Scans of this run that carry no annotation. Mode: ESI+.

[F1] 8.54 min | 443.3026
443.3043	999
386.2943	71
385.2946	89

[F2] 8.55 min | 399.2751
399.2722	999
341.2657	57
310.3028	44
309.2834	63

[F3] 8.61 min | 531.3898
531.3859	999
529.3480	42

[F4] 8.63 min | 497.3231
497.3187	999
494.3057	59
289.1620	42
177.1107	90

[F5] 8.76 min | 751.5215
751.5163	999

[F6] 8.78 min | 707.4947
707.4931	999

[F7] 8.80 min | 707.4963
707.4941	999

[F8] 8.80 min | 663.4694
663.4673	999
661.4179	32

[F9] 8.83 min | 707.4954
707.4924	999

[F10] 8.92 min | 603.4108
603.4064	999
601.3896	51

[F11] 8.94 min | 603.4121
603.4059	999
601.3988	43
523.3449	48

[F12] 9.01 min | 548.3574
548.3525	999
545.8422	29
545.3533	13
525.2869	25
421.2383	13
419.2255	15
377.2139	29
333.1885	25
331.1694	12
289.1614	15
210.1147	12
177.1145	24
166.0876	20
144.0777	32
133.0863	20

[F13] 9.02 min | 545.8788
471.3253	474
377.2068	521
289.1621	999
240.1121	456
221.1374	895
188.1037	478
177.1103	565
166.0884	865
133.0878	560

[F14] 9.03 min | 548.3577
548.3510	999
546.3597	38
545.3414	53
177.1123	37
144.0796	42
133.0879	63

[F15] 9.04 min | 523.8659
481.2673	235
463.2539	200
421.2470	257
377.2154	634
334.1892	260
333.1897	401
289.1617	337
221.1366	413
199.0946	235
177.1112	644
166.0902	379
144.0765	627
133.0854	999

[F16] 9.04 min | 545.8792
333.1917	679
188.1052	523
177.1112	923
133.0870	999

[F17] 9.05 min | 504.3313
504.3270	999
502.3262	31
501.8225	52
501.3178	53
421.2446	17
377.2182	28
333.1865	17
289.1564	24
287.1461	14
221.1415	19
177.1095	30
166.0864	16
144.0768	17
133.0856	38

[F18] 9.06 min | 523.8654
419.2219	544
377.2183	633
333.1887	680
221.1356	525
188.1044	488
177.1121	999
166.0890	642
144.0755	919
133.0865	868

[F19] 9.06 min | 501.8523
499.3656	311
481.2655	550
463.2541	405
421.2414	638
419.2227	322
378.2057	252
377.2109	392
333.1922	774
289.1589	456
233.0698	274
221.1362	272
218.0950	234
217.1011	278
177.1109	999
166.0885	287
144.0761	774
133.0853	642
117.0920	263

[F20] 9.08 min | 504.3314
504.3258	999
502.3871	14
502.3229	17
501.8169	37
501.3696	22
501.3208	27
481.2592	31
437.2392	15
377.2121	30
333.1829	27
331.1703	16
289.1590	16
221.1356	24
199.0935	14
177.1131	40
166.0868	14
144.0761	35
133.0852	24

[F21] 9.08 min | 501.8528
499.3698	553
481.2644	273
479.3117	315
377.2072	461
333.1857	649
233.0702	392
221.1382	303
188.0997	325
177.1096	890
166.0903	298
144.0768	910
133.0856	999

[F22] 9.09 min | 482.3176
482.3128	999
480.7932	9
480.3131	29
479.8060	38
479.3062	49
457.3064	11
421.2225	12
413.2887	8
377.2133	19
333.1874	20
289.1584	8
221.1364	8
188.0997	15
177.1100	22
166.0893	20
144.0753	22
133.0846	14

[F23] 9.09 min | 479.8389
435.2180	299
421.2377	305
419.2193	288
377.2113	600
375.1985	204
333.1894	534
331.1743	171
277.0965	296
259.0795	194
233.0682	348
222.1402	160
221.1363	167
188.1015	319
177.1100	716
166.0909	294
144.0771	323
133.0854	999
122.0640	177

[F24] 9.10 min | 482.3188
482.3145	999
480.8036	12
480.2997	14
479.8085	41
479.3030	29
463.2470	9
443.2981	9
437.2330	10
378.2185	12
377.2133	27
334.1967	14
333.1872	35
289.1631	19
251.0834	13
177.1135	40
166.0912	17
144.0758	28
133.0860	27

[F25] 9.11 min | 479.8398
463.2488	352
457.2992	430
443.2965	374
422.2467	436
421.2414	447
419.2387	311
378.2281	357
377.2136	985
375.2000	341
333.1877	742
289.1632	501
233.0681	290
221.1360	298
178.1122	282
177.1126	999
144.0770	907
133.0853	975
117.0872	441

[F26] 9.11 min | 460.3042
460.3012	999
458.2971	26
457.7917	33
457.3505	32
457.2963	69
385.2580	20
377.2122	25
289.1640	18
234.0786	19
215.0920	20
144.0749	23
133.0880	30

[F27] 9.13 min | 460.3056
460.3022	999
458.3571	20
458.2957	36
457.7943	69
457.3448	26
457.2958	46
438.2423	17
437.2327	22
429.2744	18
377.2157	22
333.1838	45
277.0895	17
233.0748	23
221.1359	19
177.1127	35
166.0878	17
144.0784	33
133.0855	55

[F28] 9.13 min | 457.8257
437.2290	834
435.2897	536
421.2413	827
377.2228	509
375.2036	475
349.1845	433
333.1898	459
321.1223	571
289.1624	467
277.0959	528
251.0843	467
221.1372	490
218.0988	429
207.0529	448
177.1118	999
166.0863	766
144.0775	429
122.0604	452

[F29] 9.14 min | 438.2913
438.2889	999
436.2805	50
435.7801	158
435.2825	74
177.1135	91

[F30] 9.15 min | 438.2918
438.2888	999
436.2836	62
435.7776	133
435.2779	91
421.2385	31
413.7607	56
277.0964	71
251.0759	40
217.1043	41
207.0487	44
189.0411	42
133.0843	50

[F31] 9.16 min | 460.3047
460.3032	999
458.3527	86
457.2996	74
437.2539	77
435.2821	94

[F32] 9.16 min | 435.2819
435.2777	999
413.2620	133
333.1888	100
277.0978	113
251.0794	199
233.0711	237
205.0925	96
183.0809	100
133.0858	132

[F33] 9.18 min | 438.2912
438.2853	999
251.0799	167

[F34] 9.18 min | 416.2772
416.2723	999
414.2732	549
413.7653	662
413.2624	293
353.3607	244
331.2104	277
207.0536	317

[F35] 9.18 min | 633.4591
633.4553	999
631.4326	46

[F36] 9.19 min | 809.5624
809.5601	999

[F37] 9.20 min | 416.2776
416.2731	951
414.3251	735
414.2742	625
413.7595	941
353.3603	999
352.3590	570
325.3145	493
295.1960	374
233.0722	612

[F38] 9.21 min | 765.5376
765.5338	999
765.3661	11

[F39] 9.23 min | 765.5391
765.5332	999

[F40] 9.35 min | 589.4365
589.4330	999
589.3622	5

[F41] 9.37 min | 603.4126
603.4077	999
600.3834	50
546.4005	67
545.4014	133

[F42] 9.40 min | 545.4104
545.4077	999

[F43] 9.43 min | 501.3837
501.3806	999

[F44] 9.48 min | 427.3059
427.3018	999
425.2930	124
369.2914	48

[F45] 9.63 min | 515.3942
515.3917	999
371.2579	36

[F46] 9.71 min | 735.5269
735.5239	999

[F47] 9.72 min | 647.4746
647.4716	999

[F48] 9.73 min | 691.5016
691.4960	999
689.4597	28

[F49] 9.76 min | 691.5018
691.4956	999

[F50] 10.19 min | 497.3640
497.3638	112
439.3206	74
424.2886	57
423.2866	179
383.2806	43
382.2830	238
381.2778	999
379.2622	52

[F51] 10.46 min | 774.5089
774.5042	999
772.0090	60
221.1456	56
144.0748	67
133.0854	85

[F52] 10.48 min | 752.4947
752.4907	999
750.4932	43
419.2306	41
333.1838	37
197.2239	37
188.1047	43
177.1116	48
144.0750	83
133.0889	59

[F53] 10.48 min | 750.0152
745.4356	276
471.3127	264
421.2342	271
377.2047	244
334.1932	260
221.1359	242
188.1040	409
178.1147	260
177.1144	999
166.0890	766
144.0776	457
133.0863	746

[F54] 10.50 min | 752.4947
752.4898	999
377.2133	53
333.1862	51
221.1441	101
177.1128	81
144.0777	68
133.0860	94

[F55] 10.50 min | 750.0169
358.2717	484
221.1392	528
188.1015	683
177.1135	899
166.0906	480
144.0762	999
133.0873	878

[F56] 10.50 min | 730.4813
730.4764	999
419.2252	41
232.1297	48
210.1118	29
188.1001	28
177.1108	88
144.0734	53
133.0859	56

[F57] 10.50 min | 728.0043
529.3630	350
377.2134	639
265.1624	323
188.1004	999
177.1112	938
166.0892	689
144.0764	852
133.0864	867

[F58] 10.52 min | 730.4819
730.4741	999
377.2135	47
254.1430	26
221.1375	84
177.1122	69
166.0896	66
144.0743	59
133.0863	38

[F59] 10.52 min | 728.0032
421.2503	433
377.2066	365
232.1285	303
221.1360	383
199.1207	316
188.1048	277
177.1129	999
166.0900	277
133.0858	689

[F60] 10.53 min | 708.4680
708.4628	999
421.2444	38
221.1314	30
188.1051	40
177.1086	44
144.0773	63
133.0862	36

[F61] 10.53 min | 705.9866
421.2521	216
419.2385	204
377.2135	257
232.1263	387
188.1032	420
177.1118	371
166.0886	391
146.0914	260
144.0741	999
133.0846	448

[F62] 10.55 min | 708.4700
708.4639	999
657.3618	18
421.2435	18
377.2158	36
333.1906	38
254.1429	17
232.1346	21
210.1163	33
188.1028	18
177.1123	50
166.0892	49
144.0782	52
133.0848	62

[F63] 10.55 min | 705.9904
513.3704	264
421.2449	468
377.2154	386
358.2646	217
333.1970	182
221.1374	270
210.1106	227
199.1258	189
199.0903	189
188.1020	323
177.1140	549
166.0906	330
144.0764	996
133.0863	999
117.0858	221

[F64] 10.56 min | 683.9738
377.2230	222
333.1917	392
289.1568	253
210.1101	224
177.1123	999
166.0889	230
144.0780	690
133.0855	659
102.0655	243

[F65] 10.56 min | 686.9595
686.9537	999
421.2438	21
377.2133	19
210.1061	18
188.1057	30
177.1138	48
166.0879	41
144.0750	41
133.0862	20

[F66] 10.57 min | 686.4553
686.4504	999
463.2428	13
421.2431	12
419.2204	12
377.2156	21
333.1908	27
287.1477	15
221.1378	13
188.1031	35
177.1108	40
166.0880	41
144.0762	22
133.0845	38
131.0745	14

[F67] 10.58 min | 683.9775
471.3343	198
469.3386	199
463.2442	254
421.2435	319
377.2122	519
333.1867	168
331.1736	237
309.1964	187
254.1403	202
232.1322	224
221.1341	192
210.1152	404
188.1022	550
177.1114	707
166.0889	595
144.0780	651
133.0863	999
124.0781	180

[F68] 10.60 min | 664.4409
664.4376	999
662.4092	11
569.3114	12
513.3778	11
501.3394	11
463.2561	20
421.2462	30
413.2906	13
393.2017	11
333.1887	12
289.1602	17
210.1171	20
199.0948	11
188.1020	24
177.1122	45
166.0898	43
144.0762	80
133.0855	40

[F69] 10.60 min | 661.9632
659.4634	198
657.3648	185
523.2693	223
513.3695	243
457.3170	198
421.2402	350
377.2118	608
334.1850	266
333.1852	377
309.1924	182
265.1555	219
221.1370	447
188.1012	680
177.1112	896
166.0880	441
155.1006	209
144.0742	999
133.0854	896

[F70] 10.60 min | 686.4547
686.4501	999
377.2199	35
309.1859	37
232.1279	50
166.0900	63
144.0762	48
133.0853	76

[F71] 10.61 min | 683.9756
221.1350	574
188.1024	608
177.1109	999
166.0923	751
144.0799	945
133.0826	537

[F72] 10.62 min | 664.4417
664.4375	999
658.3718	18
613.3416	19
571.4105	19
465.2564	16
457.3251	22
421.2464	19
377.2170	34
334.1919	14
333.1857	19
210.1152	55
188.1022	16
177.1116	36
166.0897	26
144.0779	34
133.0859	54
122.0596	17

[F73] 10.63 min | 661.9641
659.4673	999
569.2947	370
513.3776	270
457.3250	286
421.2386	256
377.2167	685
333.1846	468
243.1186	398
188.0989	664
177.1138	463
166.0891	503
144.0755	529
133.0859	613

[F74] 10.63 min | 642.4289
642.4238	999
613.3405	11
569.3070	12
551.3074	8
463.2560	10
419.2200	9
377.2175	25
375.1956	12
333.1858	13
254.1373	8
221.1383	14
210.1165	15
188.1037	29
177.1118	38
166.0879	30
144.0760	27
133.0853	31
117.0931	8

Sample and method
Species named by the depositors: Homo sapiens
Instrument: maXis
Health: no asthma
Material: child mattress dust
Dataset: Mattress Dust
Accession: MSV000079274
